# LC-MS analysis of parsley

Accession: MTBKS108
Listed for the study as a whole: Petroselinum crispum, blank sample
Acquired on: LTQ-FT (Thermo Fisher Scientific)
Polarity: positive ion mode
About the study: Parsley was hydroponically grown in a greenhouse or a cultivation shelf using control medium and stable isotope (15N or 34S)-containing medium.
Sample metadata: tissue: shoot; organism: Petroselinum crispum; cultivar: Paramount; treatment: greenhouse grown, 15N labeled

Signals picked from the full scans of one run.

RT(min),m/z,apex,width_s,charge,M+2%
10.00,241.9996,9.0e4,11,-,-
10.00,409.2829,5.7e4,13,-,-
10.00,502.2990,5.0e4,13,-,-
10.00,381.0567,4.3e4,13,-,-
10.00,381.0676,4.0e4,13,-,-
10.00,315.7341,3.8e4,15,-,-
10.00,410.9505,3.5e4,22,-,-
10.00,190.0023,3.2e4,15,-,-
10.00,920.8760,3.1e4,15,-,-
10.00,146.0294,2.5e4,20,-,-
10.00,283.0263,2.5e4,21,-,-
10.00,234.9601,2.4e4,46,-,-
10.00,394.6728,2.2e4,15,-,-
10.00,394.9736,2.1e4,11,-,-
10.03,613.9177,1.1e5,17,-,-
10.03,552.5274,8.4e4,15,-,-
10.03,208.0393,4.3e4,31,-,-
10.03,167.0128,3.6e4,15,-,-
10.03,398.4254,2.5e4,11,-,-
10.03,356.4696,2.4e4,11,-,-
10.03,369.9241,2.3e4,13,-,-
10.06,334.8790,2.7e4,10,-,-
10.09,581.5931,8.9e4,13,-,-
10.09,650.0132,7.6e4,13,-,-
10.09,613.9010,6.1e4,9,-,-
10.09,480.4489,5.7e4,15,-,-
10.09,552.5141,4.9e4,15,-,-
10.09,1105.0010,4.4e4,10,-,-
10.09,850.0111,3.5e4,10,-,-
10.09,502.2866,2.6e4,15,-,-
10.22,213.0185,2.3e4,18,-,-
10.65,206.8858,3.1e4,7,-,-
10.71,206.8853,6.8e4,25,-,-
10.71,644.8254,2.5e4,14,-,-
10.78,668.6736,5.3e4,13,-,-
10.78,778.6417,3.6e4,14,-,-
10.78,584.7122,3.1e4,13,-,-
10.78,862.6039,2.9e4,14,-,-
10.78,921.5569,2.7e4,11,-,-
10.78,871.5901,2.6e4,11,1,37
